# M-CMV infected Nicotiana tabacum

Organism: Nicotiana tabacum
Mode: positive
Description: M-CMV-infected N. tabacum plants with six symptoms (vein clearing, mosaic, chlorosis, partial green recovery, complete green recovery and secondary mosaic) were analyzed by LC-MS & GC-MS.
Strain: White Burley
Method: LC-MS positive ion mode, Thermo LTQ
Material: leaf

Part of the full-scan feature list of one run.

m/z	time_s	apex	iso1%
312.5	281	1.1e4	-
329.4	281	1.0e4	-
881.4	281	9.5e3	-
295.2	281	1.0e4	-
298.2	281	9.2e3	-
611.3	281	8.9e3	-
363.4	282	1.8e4	-
107.0	282	1.2e4	-
695.5	282	1.1e4	-
291.3	282	9.4e3	-
235.2	283	3.4e4	-
389.4	283	2.1e4	-
411.5	283	1.2e4	-
479.4	283	2.7e4	36
523.4	283	1.4e4	-
669.6	283	1.2e4	-
478.7	283	1.1e4	-
223.1	283	3.6e4	-
339.3	284	3.4e4	-
961.8	284	1.7e4	-
343.3	284	1.3e4	-
245.2	284	1.1e4	-
177.1	284	1.0e4	-
338.3	284	2.1e4	-
960.8	284	1.1e4	-
176.1	284	8.6e3	-
501.6	285	2.8e4	-
129.0	285	1.7e4	-
476.3	285	1.7e4	-
574.9	285	1.4e4	-
919.5	285	1.3e4	-
80.2	285	9.8e3	-
688.5	285	8.7e3	-
840.3	285	2.2e4	-
883.5	285	1.0e4	-
569.5	285	9.0e3	-
221.2	286	2.5e4	-
390.3	286	1.8e4	-
389.3	286	1.6e4	-
820.3	286	1.6e4	-
840.9	286	1.2e4	-
222.2	286	9.9e3	-
843.5	286	9.2e3	65
816.8	286	8.9e3	63
822.5	286	5.1e4	47
442.1	286	2.5e4	30
296.3	286	2.0e4	-
215.2	286	1.9e4	-
831.5	286	1.7e4	-
891.6	286	1.2e4	72
887.3	286	8.7e3	-
447.4	287	1.7e4	-
479.4	287	4.0e4	-
263.3	287	2.2e4	-
340.4	287	1.8e4	-
882.2	287	1.4e4	-
918.0	287	9.8e3	-
955.9	287	9.8e3	-
362.5	287	5.1e4	32
566.4	287	1.9e4	41
300.2	287	1.8e4	-
92.3	287	1.4e4	-
427.4	288	3.8e4	-
422.4	288	3.3e4	-
406.5	288	1.3e4	-
863.6	288	1.1e4	-
983.5	288	1.1e4	-
462.0	288	1.0e4	-
962.8	288	9.6e3	-
958.4	288	9.1e3	-
873.7	288	1.8e4	-
999.3	288	1.3e4	-
926.5	288	1.2e4	-
875.7	288	1.2e4	-
851.4	288	1.1e4	-
850.6	288	1.1e4	-
908.7	288	1.0e4	60
877.4	288	8.7e3	-
998.3	288	8.4e3	-
361.4	289	2.4e4	-
927.2	289	2.2e4	35
986.8	289	1.9e4	54
884.7	289	1.6e4	-
988.8	289	1.3e4	-
985.0	289	1.2e4	-
991.6	289	9.7e3	-
530.7	289	9.3e3	-
356.1	289	8.5e3	-
710.0	289	2.0e4	-
721.2	289	1.8e4	32
307.3	289	1.7e4	-
880.3	289	1.6e4	-
418.9	289	1.4e4	-
718.6	289	1.3e4	-
325.3	289	1.2e4	-
321.2	289	1.2e4	-
415.0	289	1.1e4	-
594.6	289	1.1e4	-
879.7	289	9.8e3	85
971.0	289	8.6e3	-
373.4	290	4.1e4	35
723.4	290	2.9e4	45
695.4	290	2.6e4	-
385.3	290	2.1e4	-
713.5	290	1.6e4	49
882.7	290	1.1e4	-
732.6	290	9.4e3	-
715.4	290	8.8e3	-
328.3	290	8.7e3	-
673.7	290	2.8e4	-
383.3	290	1.3e4	-
459.5	290	1.2e4	-
940.1	290	1.1e4	-
967.2	290	1.1e4	-
503.6	290	8.5e3	-
315.4	291	2.8e4	-
409.3	291	1.3e4	-
506.5	291	1.2e4	-
440.5	291	1.1e4	-
628.8	291	9.7e3	-
596.0	291	9.1e3	-
665.3	291	8.6e3	-
240.2	291	4.0e4	-
429.3	291	2.3e4	-
504.5	291	2.1e4	-
273.2	291	2.1e4	-
272.2	291	2.0e4	-
464.2	291	1.8e4	-
505.5	291	1.7e4	-
474.3	291	1.6e4	-
461.7	291	1.5e4	-
435.3	291	1.4e4	-
367.3	291	1.2e4	29
441.3	291	1.2e4	-
889.3	291	1.1e4	-
860.2	291	9.0e3	-
509.4	291	1.6e4	-
436.3	291	1.4e4	-
455.7	291	1.3e4	-
859.7	291	9.3e3	-
472.1	291	8.5e3	-
588.2	292	2.2e4	-
691.6	292	1.2e4	59
531.6	292	9.4e3	-
593.5	292	1.9e4	-
883.1	292	9.0e3	-
695.7	292	8.7e3	-
363.4	293	1.6e4	-
250.3	293	5.3e4	26
541.1	293	1.8e4	-
510.3	293	1.0e4	-
559.5	293	9.4e3	-
331.2	294	2.6e4	-
332.4	294	2.2e4	-
731.7	294	1.5e4	-
191.2	294	1.4e4	-
812.5	294	1.1e4	-
190.2	294	1.1e4	-
333.3	294	9.5e3	-
297.2	294	9.0e3	-
177.1	294	8.7e3	-
882.6	295	1.2e4	53
888.5	295	9.8e3	-
286.5	295	3.9e4	-
322.1	296	3.4e4	33
223.1	296	3.1e4	-
523.5	296	1.7e4	-
408.3	296	1.0e4	-
528.7	296	9.6e3	-
529.5	296	2.6e4	36
524.3	296	1.0e4	-
381.3	297	9.5e3	-
595.5	297	9.4e3	59
313.2	297	4.7e4	-
388.1	297	3.6e4	36
450.3	297	3.3e4	46
418.3	297	2.0e4	-
423.5	297	1.6e4	-
536.3	297	1.3e4	-
419.3	297	1.2e4	-
415.4	297	9.4e3	-
719.5	297	9.4e3	58
375.4	297	3.6e4	38
295.3	297	3.4e4	-
738.9	297	2.5e4	-
999.7	297	2.1e4	-
416.2	297	1.9e4	-
417.2	297	1.7e4	-
687.5	297	1.7e4	-
865.6	297	1.7e4	-
392.4	297	1.4e4	-
705.3	297	1.4e4	-
443.3	297	1.4e4	-
421.3	297	1.2e4	-
446.4	297	1.2e4	-
420.5	297	1.1e4	-
432.4	297	1.1e4	-
714.4	297	1.1e4	-
778.8	297	9.9e3	-
372.3	298	3.9e4	-
455.4	298	3.5e4	-
403.5	298	3.1e4	-
739.5	298	2.7e4	44
247.3	298	2.5e4	-
370.5	298	2.2e4	-
387.3	298	1.9e4	-
373.3	298	1.9e4	-
395.4	298	1.9e4	-
762.5	298	1.7e4	-
734.5	298	1.7e4	73
686.2	298	1.6e4	-
611.3	298	1.5e4	-
471.3	298	1.5e4	-
324.3	298	1.5e4	-
733.6	298	1.4e4	-
602.5	298	1.4e4	-
555.6	298	1.4e4	-
449.6	298	1.3e4	-
263.3	298	1.3e4	-
192.2	298	1.3e4	-
630.7	298	1.1e4	-
822.9	298	1.1e4	-
475.4	298	1.1e4	-
439.3	298	1.1e4	-
668.6	298	1.1e4	-
270.3	298	9.7e3	-
589.3	298	9.5e3	-
576.5	298	9.2e3	-
442.6	298	8.6e3	-
390.5	298	2.6e4	-
919.9	298	2.0e4	-
734.1	298	1.7e4	70
368.4	298	1.7e4	-
653.3	298	1.3e4	-
277.4	298	1.3e4	-
903.8	298	1.0e4	-
519.4	298	9.9e3	-
692.7	298	9.9e3	-
367.6	298	9.8e3	-
427.4	298	9.3e3	-
631.6	298	8.9e3	-
649.2	298	8.8e3	-
369.3	298	8.8e3	-
645.5	298	8.8e3	-
396.4	298	8.7e3	-
547.6	299	3.4e4	33
401.4	299	2.6e4	-
525.4	299	2.4e4	33
542.1	299	2.1e4	-
543.4	299	1.3e4	-
907.7	299	1.2e4	-
308.4	299	1.1e4	-
646.5	299	9.3e3	-
615.4	299	8.9e3	-
448.3	299	8.8e3	-
465.4	299	8.5e3	-
887.9	299	3.0e4	55
858.0	299	2.5e4	-
617.6	299	2.2e4	65
258.3	299	2.0e4	-
242.4	299	1.8e4	-
583.5	299	1.6e4	-
584.5	299	1.3e4	58
999.2	299	1.0e4	-
564.3	299	9.8e3	-
616.7	299	9.1e3	-
606.6	299	8.5e3	-
569.5	299	1.7e4	53
507.4	300	4.9e4	25
502.2	300	4.0e4	-
299.3	300	1.3e4	-
855.6	300	1.2e4	-
298.3	300	1.1e4	-
501.4	300	1.1e4	-
338.3	300	2.6e4	-
215.2	300	1.2e4	-
883.4	300	9.3e3	-
863.0	300	8.9e3	-
463.4	300	8.9e3	-
995.2	301	5.2e4	-
364.4	301	2.2e4	-
461.6	301	1.9e4	49
994.2	301	1.8e4	-
999.6	301	1.5e4	-
520.4	301	1.0e4	-
452.3	301	8.6e3	-
997.8	301	2.7e4	-
266.1	301	2.6e4	-
322.3	301	1.6e4	-
456.3	301	1.3e4	-
926.4	301	1.3e4	-
972.8	301	1.2e4	-
457.4	301	1.0e4	-
574.7	301	9.3e3	-
880.7	302	1.4e4	-
484.8	302	1.1e4	-
290.5	302	8.9e3	-
244.2	302	3.5e4	-
669.6	302	2.2e4	-
314.4	302	1.5e4	-
237.2	302	1.4e4	-
251.2	303	4.1e4	-
969.8	303	2.7e4	-
357.3	303	2.4e4	28
412.4	303	1.2e4	-
810.6	303	9.1e3	-
284.5	303	5.2e4	-
374.6	303	4.2e4	-
355.3	303	2.8e4	-
298.4	303	2.2e4	-
695.6	303	9.8e3	-
760.5	303	9.7e3	-
792.8	303	3.9e4	65
360.2	303	3.5e4	-
365.4	303	2.8e4	-
814.7	303	2.4e4	79
349.4	303	1.8e4	-
432.1	304	4.0e4	-
643.6	304	4.0e4	-
272.2	304	3.7e4	-
437.4	304	2.8e4	31
286.5	304	2.8e4	-
293.3	304	2.6e4	-
300.4	304	2.0e4	-
160.3	304	1.6e4	-
467.4	304	1.1e4	-
849.8	304	1.0e4	-
908.0	304	9.8e3	-
611.1	304	8.9e3	-
638.3	304	3.4e4	-
445.4	304	1.2e4	-
444.4	304	1.1e4	-
466.4	304	1.1e4	-
402.5	304	9.2e3	-
464.5	304	8.6e3	-
317.3	305	4.1e4	-
625.7	305	2.5e4	-
598.4	305	1.7e4	-
603.5	305	1.5e4	49
307.2	305	1.4e4	-
342.4	305	1.4e4	-
857.8	305	1.3e4	-
425.5	305	1.0e4	-
605.7	305	9.5e3	-
949.5	305	9.2e3	-
312.3	305	3.8e4	-
297.2	305	2.3e4	-
250.2	305	1.6e4	-
241.2	305	1.4e4	-
896.6	305	1.3e4	-
882.1	305	1.2e4	-
729.2	305	1.1e4	-
231.1	305	9.2e3	-
567.4	306	3.7e4	37
295.2	306	2.5e4	-
659.5	306	2.4e4	-
583.5	306	2.1e4	-
883.0	306	1.8e4	-
729.8	306	1.6e4	-
376.4	306	1.5e4	-
451.4	306	1.0e4	-
387.3	306	1.0e4	-
609.6	306	4.1e4	63
887.5	306	1.2e4	-
865.9	306	9.2e3	-
751.7	306	8.8e3	-
689.5	306	8.5e3	-
278.5	306	4.2e4	-
715.7	306	4.1e4	39
359.4	306	3.7e4	-
358.6	306	3.3e4	-
320.3	306	1.2e4	-
254.2	307	2.7e4	-
710.2	307	2.3e4	33
527.5	307	1.1e4	-
441.4	307	4.0e4	-
436.3	307	2.7e4	-
315.2	307	2.2e4	-
615.3	307	1.2e4	-
685.5	307	9.0e3	-
506.4	308	2.9e4	-
354.4	308	1.7e4	-
945.8	308	1.5e4	-
940.3	308	1.4e4	43
508.6	308	8.9e3	-
415.3	308	4.7e4	30
317.4	308	3.6e4	-
759.2	308	3.3e4	-
446.3	308	3.3e4	-
752.0	308	3.2e4	-
253.3	308	3.2e4	-
474.2	308	2.6e4	-
847.2	308	2.6e4	-
453.4	308	2.2e4	-
272.3	308	2.1e4	-
853.1	308	2.0e4	-
502.4	308	1.9e4	29
447.3	308	1.8e4	-
372.4	308	1.7e4	-
866.3	308	1.6e4	-
